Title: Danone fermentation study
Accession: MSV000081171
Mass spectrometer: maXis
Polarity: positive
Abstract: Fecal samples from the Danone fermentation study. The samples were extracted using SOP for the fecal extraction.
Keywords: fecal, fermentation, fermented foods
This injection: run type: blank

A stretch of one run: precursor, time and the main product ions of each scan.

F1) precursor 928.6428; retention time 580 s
m/z | relative abundance
87.043 | 0.58
99.080 | 0.10
101.091 | 0.07
115.074 | 0.13
117.090 | 0.13
159.136 | 0.07
175.129 | 0.12
203.126 | 0.22
215.161 | 0.07
228.136 | 0.07
341.190 | 0.08
429.286 | 0.10
587.549 | 0.08
756.534 | 0.07
843.555 | 0.07
878.608 | 0.08
879.109 | 0.09
879.610 | 0.06
885.101 | 0.06
907.619 | 0.45
908.120 | 0.54
908.621 | 0.12
909.099 | 0.07
924.146 | 0.06
925.664 | 0.14
926.171 | 0.12
926.672 | 0.21
928.643 | 1.00

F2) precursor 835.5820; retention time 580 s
m/z | relative abundance
81.036 | 0.04
87.042 | 0.11
99.083 | 0.07
117.090 | 0.10
133.085 | 0.03
157.124 | 0.05
175.134 | 0.10
186.128 | 0.03
235.156 | 0.06
267.151 | 0.03
274.208 | 0.04
337.105 | 0.07
351.894 | 0.03
352.126 | 0.03
371.245 | 0.03
436.331 | 0.04
447.284 | 0.03
478.351 | 0.03
677.377 | 0.05
783.537 | 0.06
783.855 | 0.03
783.893 | 0.04
794.444 | 0.03
815.275 | 0.04
832.991 | 0.04
833.103 | 0.24
833.618 | 0.19
835.577 | 1.00

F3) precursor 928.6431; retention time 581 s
m/z | relative abundance
81.031 | 0.08
87.042 | 0.47
101.095 | 0.05
117.092 | 0.08
157.120 | 0.06
203.125 | 0.12
215.147 | 0.06
256.162 | 0.05
257.139 | 0.05
387.235 | 0.05
429.287 | 0.08
475.303 | 0.05
661.447 | 0.04
689.442 | 0.06
765.513 | 0.08
844.072 | 0.06
879.114 | 0.05
907.614 | 0.23
908.116 | 0.30
908.621 | 0.17
909.136 | 0.05
925.125 | 0.05
925.657 | 0.12
925.693 | 0.12
926.162 | 0.08
926.638 | 0.10
926.678 | 0.08
928.646 | 1.00

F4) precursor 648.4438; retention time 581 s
m/z | relative abundance
81.029 | 0.02
99.078 | 0.02
101.072 | 0.02
117.089 | 0.02
175.135 | 0.04
186.124 | 0.05
215.145 | 0.02
233.173 | 0.05
247.830 | 0.02
291.216 | 0.04
337.001 | 0.02
337.103 | 1.00
338.107 | 0.18
339.103 | 0.02
476.858 | 0.02
553.360 | 0.02
563.379 | 0.02
583.074 | 0.02
587.544 | 0.03
645.361 | 0.03
645.529 | 0.03
646.342 | 0.02
646.423 | 0.05
646.544 | 0.02
646.926 | 0.03
648.445 | 0.50

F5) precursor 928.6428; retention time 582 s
m/z | relative abundance
81.030 | 0.11
87.042 | 0.95
88.047 | 0.06
117.091 | 0.07
145.085 | 0.08
200.117 | 0.08
203.127 | 0.06
261.168 | 0.10
271.152 | 0.07
331.212 | 0.07
341.190 | 0.08
371.232 | 0.06
399.235 | 0.06
612.436 | 0.07
707.452 | 0.13
824.562 | 0.08
879.088 | 0.13
879.595 | 0.13
885.604 | 0.10
907.612 | 0.68
908.042 | 0.08
908.112 | 0.39
908.629 | 0.32
924.617 | 0.07
925.658 | 0.34
926.159 | 0.19
926.677 | 0.17
928.641 | 1.00

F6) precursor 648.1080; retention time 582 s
m/z | relative abundance
81.029 | 0.03
99.077 | 0.04
117.089 | 0.07
215.152 | 0.05
233.176 | 0.07
301.204 | 0.02
302.209 | 0.02
313.191 | 0.03
331.226 | 0.03
337.104 | 1.00
338.077 | 0.03
338.107 | 0.10
344.897 | 0.02
389.250 | 0.02
640.414 | 0.04
646.196 | 0.03
646.419 | 0.08
646.500 | 0.02
648.108 | 0.71

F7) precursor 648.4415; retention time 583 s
m/z | relative abundance
81.029 | 0.05
115.076 | 0.02
117.093 | 0.04
118.090 | 0.02
157.109 | 0.02
175.130 | 0.02
186.121 | 0.02
215.146 | 0.02
233.179 | 0.01
248.165 | 0.03
266.826 | 0.02
267.170 | 0.02
296.192 | 0.02
302.208 | 0.02
302.752 | 0.02
306.202 | 0.03
313.200 | 0.02
331.747 | 0.02
337.104 | 1.00
338.105 | 0.13
359.116 | 0.01
365.132 | 0.02
646.456 | 0.02
646.767 | 0.01
648.441 | 0.44

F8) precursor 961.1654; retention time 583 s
m/z | relative abundance
81.030 | 0.03
117.088 | 0.04
175.130 | 0.04
215.140 | 0.03
291.214 | 0.02
313.202 | 0.02
337.103 | 0.06
621.418 | 0.02
679.467 | 0.02
853.584 | 0.02
860.219 | 0.02
893.812 | 0.02
908.000 | 0.02
916.110 | 0.02
930.600 | 0.04
931.109 | 0.02
937.642 | 0.03
957.127 | 0.03
957.218 | 0.02
957.662 | 0.03
957.982 | 0.02
958.068 | 0.02
958.182 | 0.15
958.338 | 0.03
958.682 | 0.16
959.175 | 0.10
959.647 | 0.14
961.171 | 1.00

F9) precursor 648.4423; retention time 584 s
m/z | relative abundance
81.013 | 0.01
81.029 | 0.03
101.094 | 0.03
117.089 | 0.07
175.133 | 0.05
186.125 | 0.05
233.170 | 0.03
244.166 | 0.03
272.175 | 0.02
273.187 | 0.02
286.861 | 0.01
302.203 | 0.01
336.112 | 0.01
337.105 | 1.00
338.106 | 0.13
608.431 | 0.02
609.425 | 0.01
641.122 | 0.01
645.455 | 0.02
645.785 | 0.01
646.121 | 0.01
646.424 | 0.05
646.792 | 0.03
646.836 | 0.02
646.934 | 0.05
648.444 | 0.70

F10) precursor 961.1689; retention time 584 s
m/z | relative abundance
81.030 | 0.04
87.042 | 0.02
115.071 | 0.02
157.099 | 0.03
175.135 | 0.06
233.171 | 0.05
337.106 | 0.08
355.249 | 0.02
388.262 | 0.02
429.286 | 0.03
559.502 | 0.03
621.428 | 0.03
795.545 | 0.03
930.623 | 0.03
957.180 | 0.02
957.316 | 0.02
957.352 | 0.04
957.702 | 0.05
957.990 | 0.04
958.121 | 0.02
958.204 | 0.08
958.330 | 0.02
958.687 | 0.20
958.970 | 0.04
959.186 | 0.10
959.505 | 0.03
959.658 | 0.14
961.171 | 1.00

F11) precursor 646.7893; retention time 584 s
m/z | relative abundance
99.081 | 0.07
117.088 | 0.32
175.133 | 0.13
215.139 | 0.09
233.171 | 0.13
244.166 | 0.07
273.185 | 0.05
273.329 | 0.05
337.101 | 1.00
338.105 | 0.08
419.324 | 0.05
643.511 | 0.05
643.992 | 0.05

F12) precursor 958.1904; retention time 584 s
m/z | relative abundance
81.029 | 0.20
117.092 | 0.42
118.093 | 0.20
157.103 | 0.19
175.136 | 0.43
233.176 | 0.49
313.199 | 0.22
364.237 | 0.19
371.243 | 0.19
400.785 | 0.20
793.467 | 0.20
817.123 | 0.22
860.468 | 0.19
872.577 | 0.31
894.904 | 0.18
898.937 | 0.20
899.594 | 0.18
904.001 | 0.18
904.564 | 0.32
949.650 | 0.19
954.061 | 0.19
955.176 | 0.21
955.719 | 0.21
956.005 | 0.24
956.211 | 0.29
958.191 | 1.00

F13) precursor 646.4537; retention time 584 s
m/z | relative abundance
81.032 | 0.07
117.088 | 0.19
157.104 | 0.07
175.132 | 0.17
186.122 | 0.11
215.154 | 0.05
233.170 | 0.13
244.166 | 0.09
286.864 | 0.07
302.204 | 0.05
325.213 | 0.06
337.105 | 1.00
608.424 | 0.05
641.456 | 0.07
643.431 | 0.07

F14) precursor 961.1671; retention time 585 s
m/z | relative abundance
87.044 | 0.02
117.088 | 0.02
157.099 | 0.02
175.138 | 0.05
233.174 | 0.03
313.197 | 0.02
337.109 | 0.02
365.135 | 0.02
505.265 | 0.02
621.420 | 0.02
679.457 | 0.02
788.199 | 0.02
873.563 | 0.02
931.134 | 0.04
952.859 | 0.02
957.201 | 0.03
957.327 | 0.02
957.667 | 0.05
957.995 | 0.02
958.184 | 0.18
958.320 | 0.02
958.620 | 0.03
958.692 | 0.16
959.120 | 0.03
959.197 | 0.10
959.582 | 0.02
959.657 | 0.18
961.164 | 1.00

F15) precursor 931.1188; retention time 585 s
m/z | relative abundance
81.027 | 0.03
87.042 | 0.07
99.084 | 0.02
117.090 | 0.03
175.133 | 0.02
203.119 | 0.02
229.145 | 0.02
255.156 | 0.03
258.172 | 0.02
262.174 | 0.02
417.246 | 0.02
475.280 | 0.03
505.341 | 0.02
585.383 | 0.01
823.560 | 0.02
851.542 | 0.01
878.584 | 0.02
879.101 | 0.03
907.622 | 0.11
908.119 | 0.08
908.617 | 0.05
909.130 | 0.04
911.627 | 0.02
927.699 | 0.02
928.142 | 0.16
928.649 | 0.21
929.148 | 0.17
931.122 | 1.00

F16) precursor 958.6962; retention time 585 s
m/z | relative abundance
81.031 | 0.12
87.041 | 0.08
117.089 | 0.17
135.145 | 0.10
164.119 | 0.09
175.130 | 0.17
231.157 | 0.11
233.177 | 0.27
313.205 | 0.09
331.239 | 0.07
337.088 | 0.08
371.241 | 0.09
476.324 | 0.10
563.361 | 0.08
706.372 | 0.09
759.039 | 0.11
849.585 | 0.08
874.083 | 0.14
930.604 | 0.08
931.109 | 0.08
936.655 | 0.11
938.136 | 0.08
955.711 | 0.11
956.216 | 0.14
956.713 | 0.18
956.869 | 0.10
957.151 | 0.10
958.690 | 1.00

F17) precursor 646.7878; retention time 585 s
m/z | relative abundance
81.030 | 0.16
99.081 | 0.05
117.089 | 0.15
175.131 | 0.18
186.119 | 0.06
215.145 | 0.13
233.176 | 0.05
244.159 | 0.05
247.832 | 0.06
337.103 | 1.00
338.107 | 0.06
438.796 | 0.06
447.303 | 0.04
583.956 | 0.04
641.440 | 0.04
643.481 | 0.04
646.781 | 0.04

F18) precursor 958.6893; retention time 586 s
m/z | relative abundance
87.038 | 0.10
117.089 | 0.40
157.103 | 0.16
175.133 | 0.11
186.127 | 0.13
233.173 | 0.19
273.191 | 0.18
337.101 | 0.30
338.098 | 0.10
365.139 | 0.09
470.158 | 0.09
603.409 | 0.17
619.400 | 0.08
626.389 | 0.09
661.515 | 0.08
738.492 | 0.11
810.579 | 0.09
873.085 | 0.08
873.614 | 0.13
893.594 | 0.08
911.614 | 0.11
930.611 | 0.10
956.180 | 0.15
956.227 | 0.10
956.613 | 0.08
957.170 | 0.20
958.693 | 1.00

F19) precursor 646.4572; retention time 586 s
m/z | relative abundance
81.030 | 0.13
87.044 | 0.08
117.090 | 0.19
157.109 | 0.05
175.133 | 0.14
186.122 | 0.07
215.144 | 0.10
233.175 | 0.05
244.168 | 0.05
247.829 | 0.08
248.167 | 0.07
273.184 | 0.08
286.855 | 0.07
291.217 | 0.09
302.206 | 0.12
305.873 | 0.07
325.213 | 0.09
337.103 | 1.00
338.121 | 0.05
646.451 | 0.11

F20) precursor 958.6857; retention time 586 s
m/z | relative abundance
87.043 | 0.28
117.089 | 0.37
137.131 | 0.12
157.100 | 0.10
233.177 | 0.34
291.212 | 0.13
313.197 | 0.21
331.215 | 0.16
337.112 | 0.24
429.278 | 0.12
588.387 | 0.11
603.411 | 0.16
621.446 | 0.11
678.948 | 0.11
705.451 | 0.11
795.537 | 0.11
886.962 | 0.11
894.890 | 0.11
930.592 | 0.11
950.182 | 0.13
954.334 | 0.15
955.663 | 0.12
955.706 | 0.21
956.991 | 0.23
957.177 | 0.30
958.676 | 1.00

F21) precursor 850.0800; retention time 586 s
m/z | relative abundance
87.044 | 0.14
157.121 | 0.11
175.128 | 0.08
189.073 | 0.09
258.175 | 0.08
295.846 | 0.07
316.202 | 0.10
355.075 | 0.08
365.138 | 0.10
532.490 | 0.10
652.965 | 0.07
765.772 | 0.07
797.543 | 0.16
805.538 | 0.08
807.976 | 0.10
826.568 | 0.18
827.075 | 0.08
828.081 | 0.10
829.043 | 0.07
835.430 | 0.09
845.583 | 0.07
846.053 | 0.08
846.588 | 0.24
846.720 | 0.10
847.098 | 0.21
847.598 | 0.21
848.100 | 0.15
850.074 | 1.00

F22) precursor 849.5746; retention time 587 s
m/z | relative abundance
87.043 | 0.04
99.082 | 0.03
117.088 | 0.08
157.122 | 0.04
175.129 | 0.04
191.137 | 0.03
206.142 | 0.03
289.180 | 0.03
297.939 | 0.03
302.206 | 0.03
337.093 | 0.05
371.092 | 0.05
531.476 | 0.04
648.439 | 0.03
793.516 | 0.03
804.361 | 0.03
807.999 | 0.09
826.573 | 0.08
829.049 | 0.04
845.085 | 0.08
845.589 | 0.26
846.089 | 0.05
846.579 | 0.10
847.097 | 0.26
847.501 | 0.04
847.601 | 0.26
847.922 | 0.03
849.579 | 1.00

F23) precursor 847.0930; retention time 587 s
m/z | relative abundance
87.041 | 0.18
90.974 | 0.09
99.078 | 0.15
115.073 | 0.13
157.126 | 0.16
175.140 | 0.11
177.118 | 0.08
193.099 | 0.08
215.172 | 0.10
285.154 | 0.09
337.102 | 0.16
432.362 | 0.08
531.480 | 0.11
577.126 | 0.12
806.571 | 0.10
816.563 | 0.11
820.534 | 0.13
826.567 | 0.32
828.066 | 0.11
843.244 | 0.09
843.558 | 0.69
843.820 | 0.09
844.063 | 0.87
844.406 | 0.08
844.577 | 0.91
845.080 | 1.00
845.581 | 0.41
847.098 | 0.39

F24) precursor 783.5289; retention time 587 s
m/z | relative abundance
87.044 | 0.21
99.079 | 0.10
117.088 | 0.20
175.134 | 0.11
200.115 | 0.12
224.166 | 0.08
233.176 | 0.13
258.160 | 0.08
267.846 | 0.07
394.757 | 0.08
429.284 | 0.07
501.336 | 0.07
575.378 | 0.08
649.417 | 0.07
699.467 | 0.07
707.474 | 0.07
762.518 | 0.09
779.540 | 0.21
780.222 | 0.14
780.528 | 0.16
780.908 | 0.08
781.217 | 0.29
781.290 | 0.07
781.534 | 0.35
781.599 | 0.07
781.877 | 0.42
783.538 | 1.00

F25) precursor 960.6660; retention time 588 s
m/z | relative abundance
81.029 | 0.01
87.043 | 0.02
117.088 | 0.03
175.132 | 0.03
186.123 | 0.02
203.240 | 0.01
215.140 | 0.02
233.176 | 0.02
244.167 | 0.01
337.107 | 0.03
908.129 | 0.01
931.645 | 0.01
936.632 | 0.01
937.139 | 0.02
937.999 | 0.01
953.730 | 0.01
956.708 | 0.01
956.994 | 0.01
957.154 | 0.03
957.298 | 0.01
957.658 | 0.14
957.916 | 0.01
957.994 | 0.03
958.177 | 0.14
958.327 | 0.02
958.691 | 0.21
959.007 | 0.02
960.666 | 1.00

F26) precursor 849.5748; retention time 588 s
m/z | relative abundance
87.045 | 0.08
101.092 | 0.05
108.068 | 0.05
117.091 | 0.09
145.049 | 0.06
157.117 | 0.05
177.115 | 0.07
203.133 | 0.09
227.126 | 0.06
299.929 | 0.05
337.110 | 0.08
430.292 | 0.05
531.490 | 0.06
598.402 | 0.05
805.536 | 0.05
826.584 | 0.10
827.076 | 0.08
845.586 | 0.10
846.106 | 0.09
846.572 | 0.06
846.643 | 0.04
846.929 | 0.05
847.101 | 0.30
847.254 | 0.06
847.543 | 0.07
847.602 | 0.20
847.943 | 0.05
849.574 | 1.00

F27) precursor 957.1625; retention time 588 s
m/z | relative abundance
81.028 | 0.58
87.042 | 0.65
99.078 | 0.45
117.089 | 0.91
157.118 | 0.43
175.138 | 0.93
203.132 | 0.71
337.102 | 0.78
389.244 | 0.40
417.233 | 0.34
531.291 | 0.43
545.363 | 0.37
592.426 | 0.42
622.412 | 0.32
793.496 | 0.40
850.595 | 0.38
853.592 | 0.41
854.588 | 0.54
864.596 | 0.34
880.963 | 0.33
899.287 | 0.46
914.646 | 0.51
931.604 | 0.39
936.626 | 0.44
937.139 | 0.42
938.125 | 0.36
955.659 | 0.64
957.160 | 1.00

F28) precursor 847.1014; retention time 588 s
m/z | relative abundance
87.044 | 0.09
101.086 | 0.08
117.090 | 0.14
157.122 | 0.21
176.136 | 0.10
190.906 | 0.07
229.145 | 0.17
325.221 | 0.07
337.104 | 0.18
459.838 | 0.07
677.398 | 0.09
689.469 | 0.08
701.469 | 0.07
806.533 | 0.09
826.565 | 0.10
827.095 | 0.07
827.568 | 0.08
833.575 | 0.07
842.569 | 0.09
843.566 | 0.43
843.738 | 0.07
844.057 | 0.43
844.166 | 0.07
844.477 | 0.08
844.578 | 0.88
845.074 | 1.00
845.578 | 0.18
847.099 | 0.70

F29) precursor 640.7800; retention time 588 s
m/z | relative abundance
81.031 | 0.66
87.045 | 0.34
113.030 | 0.27
117.090 | 0.39
124.082 | 0.23
132.989 | 0.26
137.131 | 0.26
139.072 | 0.24
157.124 | 0.45
175.127 | 0.27
186.091 | 0.26
186.124 | 0.54
190.880 | 0.24
191.942 | 0.36
215.138 | 1.00
245.144 | 0.26
273.184 | 0.60
283.270 | 0.23
302.207 | 0.46
302.715 | 0.23
329.188 | 0.26
369.762 | 0.25
447.289 | 0.27
525.331 | 0.25
525.814 | 0.28
617.913 | 0.27
638.442 | 0.36
639.105 | 0.26

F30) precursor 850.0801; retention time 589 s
m/z | relative abundance
81.029 | 0.04
99.079 | 0.03
157.122 | 0.07
204.145 | 0.03
215.163 | 0.08
233.173 | 0.03
235.159 | 0.03
339.240 | 0.03
353.238 | 0.04
365.134 | 0.05
503.996 | 0.03
545.360 | 0.05
698.727 | 0.03
765.553 | 0.03
803.560 | 0.03
805.566 | 0.03
826.578 | 0.06
827.077 | 0.07
829.078 | 0.05
845.585 | 0.04
846.587 | 0.06
846.668 | 0.04
846.941 | 0.03
847.105 | 0.23
847.254 | 0.03
847.603 | 0.47
848.104 | 0.13
850.079 | 1.00

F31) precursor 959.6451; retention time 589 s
m/z | relative abundance
87.042 | 0.12
101.095 | 0.04
117.092 | 0.08
175.133 | 0.06
203.130 | 0.04
233.177 | 0.10
242.280 | 0.05
291.220 | 0.06
337.105 | 0.04
417.238 | 0.06
429.273 | 0.04
546.371 | 0.03
766.481 | 0.04
922.825 | 0.04
936.629 | 0.10
937.136 | 0.12
938.149 | 0.03
955.674 | 0.05
956.357 | 0.04
956.640 | 0.03
956.752 | 0.04
956.980 | 0.06
957.162 | 0.21
957.246 | 0.06
957.416 | 0.03
957.673 | 0.32
957.999 | 0.14
959.642 | 1.00

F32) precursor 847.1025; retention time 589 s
m/z | relative abundance
139.074 | 0.06
157.120 | 0.12
206.139 | 0.08
307.161 | 0.06
313.193 | 0.11
337.110 | 0.15
341.815 | 0.06
366.144 | 0.07
701.482 | 0.06
706.465 | 0.06
805.556 | 0.06
806.049 | 0.09
807.994 | 0.12
821.550 | 0.14
826.587 | 0.31
827.069 | 0.16
827.579 | 0.13
843.118 | 0.12
843.385 | 0.08
843.557 | 0.50
843.946 | 0.08
844.068 | 0.51
844.581 | 0.64
844.832 | 0.07
844.994 | 0.07
845.095 | 1.00
845.596 | 0.25
847.095 | 0.18

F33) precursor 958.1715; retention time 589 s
m/z | relative abundance
81.029 | 0.08
87.043 | 0.39
117.088 | 0.17
145.084 | 0.07
175.131 | 0.11
203.129 | 0.11
233.175 | 0.18
255.153 | 0.10
261.170 | 0.13
291.220 | 0.18
337.101 | 0.07
362.268 | 0.08
371.241 | 0.07
390.252 | 0.07
619.801 | 0.07
872.581 | 0.10
873.581 | 0.11
936.594 | 0.16
936.671 | 0.13
937.156 | 0.23
938.144 | 0.08
949.703 | 0.07
954.624 | 0.12
954.661 | 0.11
955.159 | 0.09
955.672 | 0.13
956.193 | 0.16
958.177 | 1.00

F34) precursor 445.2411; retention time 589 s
m/z | relative abundance
101.066 | 0.04
107.965 | 0.10
125.096 | 0.04
132.989 | 0.03
156.989 | 0.04
158.997 | 0.03
162.999 | 0.02
197.068 | 0.03
285.093 | 0.02
298.136 | 0.02
327.938 | 0.03
334.958 | 0.04
341.191 | 0.02
343.162 | 0.02
345.111 | 0.02
358.260 | 0.03
387.185 | 0.03
388.125 | 0.03
389.175 | 0.04
390.172 | 0.03
390.218 | 0.02
391.197 | 0.02
399.239 | 0.07
400.240 | 0.02
421.999 | 0.04
443.096 | 0.03
443.329 | 0.17
445.238 | 1.00

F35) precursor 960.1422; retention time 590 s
m/z | relative abundance
87.043 | 0.09
117.090 | 0.05
175.135 | 0.07
203.124 | 0.02
229.145 | 0.05
505.326 | 0.02
788.999 | 0.02
793.533 | 0.02
873.591 | 0.02
936.641 | 0.08
937.145 | 0.08
937.644 | 0.02
938.634 | 0.02
955.674 | 0.02
956.046 | 0.02
956.202 | 0.04
956.671 | 0.03
956.983 | 0.02
957.055 | 0.03
957.162 | 0.33
957.314 | 0.03
957.552 | 0.04
957.666 | 0.32
957.987 | 0.04
958.072 | 0.02
958.180 | 0.32
958.335 | 0.03
960.141 | 1.00

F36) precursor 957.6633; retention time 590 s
m/z | relative abundance
87.042 | 0.66
99.080 | 0.12
117.089 | 0.15
145.083 | 0.21
175.134 | 0.08
177.152 | 0.10
186.125 | 0.15
198.081 | 0.11
203.127 | 0.18
229.145 | 0.11
233.175 | 0.08
255.165 | 0.08
261.167 | 0.08
487.329 | 0.11
679.450 | 0.08
800.045 | 0.08
820.218 | 0.08
901.608 | 0.09
909.109 | 0.12
911.623 | 0.08
936.628 | 0.24
937.136 | 0.30
937.650 | 0.14
953.647 | 0.14
954.683 | 0.30
955.184 | 0.20
955.690 | 0.15
957.663 | 1.00

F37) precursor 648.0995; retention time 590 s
m/z | relative abundance
81.030 | 0.06
87.043 | 0.10
99.075 | 0.03
117.089 | 0.07
157.104 | 0.02
186.122 | 0.06
215.142 | 0.04
229.147 | 0.04
244.163 | 0.04
245.179 | 0.03
267.182 | 0.03
313.199 | 0.02
337.040 | 0.03
337.104 | 1.00
338.105 | 0.12
389.245 | 0.03
389.270 | 0.02
587.563 | 0.03
613.405 | 0.03
621.414 | 0.04
640.801 | 0.02
645.543 | 0.03
645.783 | 0.03
646.446 | 0.07
648.107 | 0.88

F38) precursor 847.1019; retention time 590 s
m/z | relative abundance
131.036 | 0.08
157.119 | 0.13
158.955 | 0.10
337.104 | 0.16
356.074 | 0.09
367.287 | 0.11
445.155 | 0.08
447.131 | 0.08
647.435 | 0.09
731.834 | 0.08
761.138 | 0.08
806.567 | 0.08
806.952 | 0.08
821.051 | 0.11
821.531 | 0.08
826.595 | 0.12
827.090 | 0.17
827.573 | 0.11
842.934 | 0.14
843.558 | 0.62
843.634 | 0.10
843.997 | 0.18
844.056 | 0.67
844.579 | 1.00
845.085 | 0.86
845.510 | 0.09
845.570 | 0.22
847.099 | 0.57

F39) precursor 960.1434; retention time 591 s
m/z | relative abundance
81.028 | 0.01
87.042 | 0.11
197.113 | 0.01
198.086 | 0.01
203.129 | 0.02
233.173 | 0.02
258.157 | 0.01
487.328 | 0.01
591.382 | 0.01
707.462 | 0.02
879.598 | 0.01
909.112 | 0.01
911.622 | 0.01
936.516 | 0.01
936.636 | 0.04
937.138 | 0.05
937.645 | 0.06
956.693 | 0.02
957.061 | 0.01
957.163 | 0.22
957.509 | 0.01
957.664 | 0.33
957.774 | 0.01
957.994 | 0.01
958.178 | 0.25
958.341 | 0.01
958.594 | 0.03
960.142 | 1.00

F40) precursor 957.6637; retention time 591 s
m/z | relative abundance
87.043 | 0.63
88.046 | 0.21
99.080 | 0.15
117.090 | 0.27
175.133 | 0.11
197.115 | 0.09
200.125 | 0.08
203.132 | 0.13
233.172 | 0.10
302.211 | 0.08
341.196 | 0.15
389.244 | 0.08
586.423 | 0.08
679.463 | 0.07
737.486 | 0.12
911.639 | 0.08
936.639 | 0.31
937.142 | 0.34
937.644 | 0.18
938.157 | 0.13
938.619 | 0.12
952.724 | 0.07
953.641 | 0.08
954.699 | 0.25
955.174 | 0.21
955.682 | 0.10
957.660 | 1.00

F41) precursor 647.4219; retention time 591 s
m/z | relative abundance
80.975 | 0.03
81.028 | 0.05
87.042 | 0.06
117.088 | 0.04
175.129 | 0.07
186.119 | 0.03
200.131 | 0.03
203.124 | 0.03
215.144 | 0.06
247.834 | 0.03
258.171 | 0.03
267.175 | 0.03
273.197 | 0.03
274.189 | 0.03
316.208 | 0.04
337.104 | 1.00
338.095 | 0.06
365.129 | 0.03
371.238 | 0.03
389.252 | 0.03
399.236 | 0.03
505.330 | 0.03
635.964 | 0.03
641.130 | 0.05
644.144 | 0.03
645.781 | 0.07
647.426 | 0.53

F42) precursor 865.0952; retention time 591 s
m/z | relative abundance
108.087 | 0.05
117.092 | 0.07
139.071 | 0.04
203.124 | 0.07
206.137 | 0.04
215.152 | 0.05
229.137 | 0.05
233.175 | 0.06
365.135 | 0.04
369.875 | 0.04
389.212 | 0.05
395.017 | 0.04
429.259 | 0.04
456.307 | 0.04
458.318 | 0.04
525.372 | 0.04
588.760 | 0.04
853.598 | 0.05
854.645 | 0.04
860.917 | 0.17
861.250 | 0.15
861.589 | 0.07
861.629 | 0.07
862.120 | 0.12
862.622 | 0.14
863.146 | 0.07
863.570 | 0.27
865.096 | 1.00

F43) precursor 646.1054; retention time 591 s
m/z | relative abundance
81.030 | 0.13
87.042 | 0.27
115.076 | 0.12
117.072 | 0.08
117.088 | 0.16
175.133 | 0.07
186.122 | 0.07
200.123 | 0.08
203.117 | 0.08
215.146 | 0.09
247.827 | 0.13
248.165 | 0.14
267.123 | 0.08
267.178 | 0.10
273.193 | 0.11
305.875 | 0.07
337.103 | 1.00
338.113 | 0.11
371.234 | 0.07
467.312 | 0.09
534.195 | 0.08
552.451 | 0.07
603.397 | 0.07
642.471 | 0.07

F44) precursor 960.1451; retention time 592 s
m/z | relative abundance
87.041 | 0.08
117.089 | 0.01
159.136 | 0.01
175.129 | 0.02
215.149 | 0.01
229.139 | 0.02
258.160 | 0.01
261.168 | 0.02
319.213 | 0.02
337.105 | 0.01
341.199 | 0.01
371.236 | 0.01
719.480 | 0.01
874.097 | 0.01
879.100 | 0.01
907.616 | 0.01
936.641 | 0.05
937.144 | 0.04
937.635 | 0.04
938.135 | 0.02
939.612 | 0.01
956.991 | 0.02
957.161 | 0.27
957.326 | 0.02
957.667 | 0.29
957.996 | 0.03
958.175 | 0.19
960.145 | 1.00

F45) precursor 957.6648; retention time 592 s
m/z | relative abundance
81.027 | 0.05
87.043 | 0.50
101.094 | 0.07
117.087 | 0.06
184.069 | 0.05
203.129 | 0.14
261.176 | 0.08
314.200 | 0.05
445.282 | 0.05
533.335 | 0.07
789.595 | 0.05
875.018 | 0.05
908.120 | 0.06
914.144 | 0.06
931.652 | 0.06
936.639 | 0.23
936.960 | 0.05
937.137 | 0.32
937.643 | 0.19
938.138 | 0.14
939.625 | 0.05
954.680 | 0.13
955.194 | 0.23
955.701 | 0.07
955.738 | 0.07
957.671 | 1.00

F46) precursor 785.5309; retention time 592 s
m/z | relative abundance
87.041 | 0.24
117.092 | 0.21
124.088 | 0.08
145.084 | 0.07
235.158 | 0.06
267.178 | 0.10
337.104 | 0.06
679.469 | 0.08
700.480 | 0.08
710.479 | 0.06
720.488 | 0.07
729.161 | 0.08
737.505 | 0.07
737.872 | 0.08
739.519 | 0.06
763.039 | 0.06
777.557 | 0.07
781.535 | 0.09
782.199 | 0.08
782.234 | 0.10
782.577 | 0.08
782.860 | 0.61
783.037 | 0.16
783.190 | 0.54
783.536 | 0.91
783.874 | 1.00

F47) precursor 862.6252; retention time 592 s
m/z | relative abundance
87.041 | 0.35
117.088 | 0.18
157.122 | 0.34
195.156 | 0.18
200.118 | 0.25
264.186 | 0.23
291.213 | 0.29
331.308 | 0.20
348.766 | 0.17
527.036 | 0.18
542.414 | 0.28
584.412 | 0.20
698.899 | 0.25
738.522 | 0.20
739.742 | 0.26
773.559 | 0.18
795.519 | 0.17
843.611 | 0.19
848.051 | 0.19
858.633 | 0.25
858.926 | 0.47
859.266 | 0.60
859.598 | 0.46
860.247 | 0.71
860.584 | 0.70
860.821 | 0.19
860.909 | 0.63
862.613 | 1.00

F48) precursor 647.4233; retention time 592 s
m/z | relative abundance
81.028 | 0.06
83.083 | 0.02
87.041 | 0.06
99.081 | 0.03
117.089 | 0.07
157.093 | 0.02
157.125 | 0.02
175.134 | 0.05
186.120 | 0.05
215.140 | 0.03
229.145 | 0.03
233.170 | 0.03
244.167 | 0.04
247.830 | 0.02
258.163 | 0.03
273.185 | 0.03
302.271 | 0.03
305.870 | 0.03
337.103 | 1.00
338.108 | 0.09
345.226 | 0.04
632.101 | 0.04
644.453 | 0.02
645.481 | 0.04
645.730 | 0.03
645.773 | 0.03
647.427 | 0.77

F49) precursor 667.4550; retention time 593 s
m/z | relative abundance
115.080 | 0.08
117.092 | 0.23
118.099 | 0.08
173.073 | 0.08
175.131 | 0.29
183.076 | 0.08
194.099 | 0.09
215.151 | 0.07
226.952 | 0.08
247.824 | 0.18
337.104 | 0.20
365.148 | 0.13
372.248 | 0.08
467.326 | 0.09
583.391 | 0.11
640.795 | 0.08
646.428 | 0.10
660.512 | 0.10
664.460 | 0.24
665.461 | 0.16
665.554 | 0.12
665.676 | 0.12
667.456 | 1.00

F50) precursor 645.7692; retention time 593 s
m/z | relative abundance
81.029 | 0.22
87.043 | 0.59
99.081 | 0.20
101.097 | 0.22
117.091 | 0.55
175.129 | 0.35
192.005 | 0.19
203.128 | 0.33
229.139 | 0.32
233.173 | 0.21
258.169 | 0.18
302.209 | 0.19
306.880 | 0.23
316.211 | 0.18
335.232 | 0.22
337.104 | 1.00
587.547 | 0.22
621.415 | 0.26
632.083 | 0.37
642.449 | 0.23
642.498 | 0.19
643.484 | 0.22
643.516 | 0.31

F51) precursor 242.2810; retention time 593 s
m/z | relative abundance
86.102 | 0.84
115.961 | 0.87
116.972 | 0.71
133.970 | 0.68
201.014 | 0.65
201.974 | 0.52
213.160 | 0.58
217.992 | 0.58
226.904 | 0.55
238.880 | 1.00
